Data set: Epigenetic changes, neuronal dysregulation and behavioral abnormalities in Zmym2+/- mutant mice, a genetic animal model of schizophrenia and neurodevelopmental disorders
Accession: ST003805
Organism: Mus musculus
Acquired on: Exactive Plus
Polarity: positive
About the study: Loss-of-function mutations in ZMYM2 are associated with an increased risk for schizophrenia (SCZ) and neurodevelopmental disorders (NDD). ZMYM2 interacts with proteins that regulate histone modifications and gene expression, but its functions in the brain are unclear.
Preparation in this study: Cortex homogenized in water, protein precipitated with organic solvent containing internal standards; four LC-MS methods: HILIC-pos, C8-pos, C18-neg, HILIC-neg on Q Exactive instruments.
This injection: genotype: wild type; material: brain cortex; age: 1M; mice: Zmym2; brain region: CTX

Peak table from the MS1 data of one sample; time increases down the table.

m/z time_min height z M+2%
669.352 5.42 8.6e4 - -
408.368 5.42 3.2e5 1 -
452.395 5.42 3.0e5 1 -
329.248 5.42 2.8e5 - -
373.211 5.42 2.5e5 - -
361.310 5.42 1.8e5 - -
444.369 5.42 1.7e5 - -
470.384 5.42 1.5e5 - -
367.195 5.42 1.3e5 - -
458.189 5.42 1.0e5 - -
303.289 5.43 3.5e5 - -
347.315 5.43 2.3e5 - -
367.204 5.43 1.2e5 - -
391.342 5.43 1.2e5 - -
369.300 5.43 1.0e5 - -
364.342 5.43 2.7e5 - -
395.353 5.43 7.8e4 - -
467.280 5.43 7.6e4 - -
464.314 5.43 4.2e5 - -
428.374 5.43 3.5e5 - -
314.305 5.43 2.6e5 1 -
481.389 5.43 1.1e5 - -
330.252 5.43 1.0e5 - -
508.377 5.44 1.3e5 - -
587.350 5.44 7.7e4 - -
430.889 5.44 8.2e4 - -
509.382 5.44 7.6e4 - -
427.390 5.45 6.2e5 1 -
465.318 5.45 1.4e5 - -
343.285 5.45 1.4e5 - -
336.290 5.45 1.4e5 - -
679.488 5.45 1.0e5 - -
349.212 5.45 4.8e5 1 7
305.248 5.45 4.7e5 1 -
328.233 5.45 3.9e5 - -
343.195 5.45 3.5e5 1 -
411.183 5.45 1.2e5 - -
343.204 5.45 1.1e5 - -
434.190 5.46 1.7e5 - -
449.372 5.47 7.8e4 - -
428.172 5.47 1.2e5 - -
417.199 5.47 1.1e5 - -
422.363 5.47 8.0e4 - -
715.513 5.50 5.6e5 1 12
421.306 5.50 3.8e5 1 -
401.209 5.50 3.6e5 1 -
337.272 5.50 1.4e5 - -
747.481 5.50 8.8e4 1 -
434.275 5.51 9.9e4 - -
387.326 5.51 8.8e4 - -
598.318 5.51 2.4e5 1 -
247.133 5.51 2.8e5 - -
265.144 5.51 1.1e5 - -
371.327 5.51 1.0e5 - -
429.298 5.51 7.5e4 - -
631.331 5.52 1.6e5 1 -
405.337 5.52 9.1e4 - -
302.305 5.52 1.2e5 - -
614.342 5.53 1.1e5 - -
547.357 5.54 5.4e5 1 -
590.428 5.54 8.5e4 - -
550.387 5.54 8.3e4 1 -
504.307 5.54 5.0e5 1 -
283.263 5.54 2.6e5 1 -
371.316 5.54 2.5e5 1 -
526.289 5.54 2.3e5 1 -
385.332 5.54 1.9e5 - -
611.266 5.54 1.2e5 - -
508.341 5.55 1.0e5 - -
300.290 5.55 2.6e5 1 -
374.327 5.56 5.6e5 1 -
328.321 5.56 5.5e5 1 -
388.342 5.56 2.2e5 1 -
350.304 5.56 1.9e5 - -
622.409 5.56 8.4e4 - -
265.253 5.56 1.9e5 1 -
358.304 5.56 1.8e5 - -
357.300 5.58 7.9e5 - -
339.290 5.58 3.4e5 1 -
395.257 5.58 1.9e5 - -
323.256 5.58 1.7e5 - -
709.560 5.58 8.2e4 - -
518.370 5.58 9.8e4 - -
361.332 5.59 1.7e5 - -
228.196 5.61 2.8e5 - -
408.309 5.61 4.3e5 1 -
417.369 5.61 1.5e5 1 -
242.212 5.61 9.4e4 - -
378.359 5.61 7.7e4 - -
288.922 5.61 7.6e4 - -
355.285 5.62 1.1e5 - -
348.290 5.62 2.6e5 1 -
697.560 5.63 3.0e5 1 -
249.185 5.63 2.1e5 1 -
384.347 5.63 9.3e4 - -
356.280 5.63 1.9e5 1 -
253.253 5.63 9.9e4 - -
580.365 5.64 6.9e5 1 6
383.256 5.64 5.4e5 1 -
376.343 5.64 3.2e5 1 -
